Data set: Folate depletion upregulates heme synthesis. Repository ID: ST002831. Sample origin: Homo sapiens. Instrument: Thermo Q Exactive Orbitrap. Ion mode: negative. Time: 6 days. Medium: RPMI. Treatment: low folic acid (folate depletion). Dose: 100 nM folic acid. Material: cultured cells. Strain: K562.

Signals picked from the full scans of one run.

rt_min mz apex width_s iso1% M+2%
2.22 271.046 2.1e6 12 - -
2.22 227.056 1.6e6 8 - -
2.22 286.057 1.3e6 14 11 -
2.22 360.057 9.1e5 8 15 -
2.23 287.041 6.7e6 9 12 2
2.23 398.073 1.5e6 8 16 -
2.25 212.020 7.6e6 11 7 -
2.25 199.025 4.0e6 11 10 -
2.25 258.062 3.9e6 9 11 -
2.25 226.036 3.4e6 9 - -
2.25 333.046 3.3e6 9 14 4
2.25 356.062 3.2e6 8 16 3
2.25 168.030 2.3e6 15 6 -
2.25 526.165 1.7e6 6 31 -
2.25 115.076 1.1e6 11 - -
2.25 185.028 8.8e5 9 - -
2.25 192.049 8.4e5 6 - -
2.25 289.119 8.1e5 5 19 -
2.29 186.041 4.1e7 11 7 -
2.29 99.009 2.5e6 9 - -
2.29 198.041 2.2e6 28 - -
2.29 145.014 1.2e6 11 - -
2.29 171.030 1.0e6 21 - -
2.31 274.057 9.9e5 16 16 -
2.32 303.036 3.2e7 12 12 2
2.32 201.030 1.3e6 6 - -
2.32 201.049 1.1e6 13 - -
2.32 300.109 8.2e5 23 16 -
2.36 201.040 2.0e8 15 9 1
2.36 241.035 1.3e7 13 11 1
2.36 240.051 1.1e7 22 12 2
2.36 182.046 3.7e6 19 9 -
2.39 293.051 4.0e6 18 12 -
2.39 212.056 1.8e6 21 11 -
2.39 193.025 1.6e6 15 - -
2.39 201.031 1.2e6 13 - -
2.39 201.051 1.0e6 15 - -
2.41 298.057 2.1e6 18 15 -
2.43 187.025 4.4e6 17 10 -
2.43 281.078 1.7e6 17 12 -
2.43 111.009 8.2e5 19 - -
2.47 139.051 2.9e6 13 8 -
2.47 312.036 1.5e6 16 - -
2.50 327.036 5.6e6 14 14 2
2.50 269.030 1.8e6 10 12 -
2.50 153.030 1.2e6 13 6 -
2.50 196.061 8.3e5 17 - -
2.54 101.024 2.0e7 9 - -
2.57 213.004 1.1e6 13 - -
2.59 329.051 1.1e6 13 - -
2.61 275.040 2.9e7 14 11 2
2.61 185.009 1.7e7 15 7 -
2.61 145.014 8.8e5 19 - -
2.61 223.024 8.0e5 14 - -
2.64 125.035 3.1e7 11 5 1
2.64 161.045 1.6e6 15 7 -
2.64 256.046 1.5e6 26 12 -
2.64 159.030 1.2e6 15 - -
2.68 101.024 3.4e7 11 4 1
2.68 192.066 8.5e6 21 12 -
2.68 156.030 1.4e6 19 - -
2.72 245.030 3.0e8 13 10 2
2.72 326.052 1.9e6 16 16 1
2.72 261.025 1.5e6 31 11 -
2.72 513.049 9.1e5 11 14 9
2.75 214.036 6.4e6 17 9 -
2.75 244.046 3.2e6 18 13 5
2.75 170.046 2.6e6 17 7 -
2.75 245.040 1.4e6 13 12 -
2.77 229.035 8.8e6 14 10 -
2.79 254.067 3.1e6 19 - -
2.79 272.041 1.0e6 21 12 -
2.82 257.066 7.9e6 14 12 2
2.82 225.040 2.4e6 13 11 -
2.82 243.051 2.2e6 13 9 -
2.82 157.061 8.6e5 13 - -
2.84 255.051 4.4e6 15 10 -
2.86 213.040 2.5e6 13 10 -
2.86 181.014 8.9e5 13 - -
2.86 98.001 8.3e5 19 - -
2.89 105.019 1.6e7 11 4 -
2.89 205.035 5.1e6 30 - -
2.89 96.009 2.5e6 9 - -
2.89 224.020 8.3e5 13 11 -
2.93 114.019 5.1e6 15 3 -
2.93 190.035 4.2e6 13 8 -
2.93 94.980 3.4e6 26 - -
2.93 98.996 1.8e6 13 - -
2.97 273.025 2.0e7 19 13 2
2.97 172.025 1.5e7 13 8 -
2.97 157.007 5.0e6 9 - -
2.97 157.005 2.0e6 13 - -
2.97 128.035 1.8e6 15 - -
2.97 156.960 1.5e6 13 - -
2.97 167.046 1.4e6 19 - -
2.97 157.025 1.2e6 13 - -
2.97 155.046 1.2e6 17 - -
2.97 123.056 1.1e6 13 - -
2.98 386.073 1.2e6 16 15 -
3.00 157.014 8.7e8 13 7 1
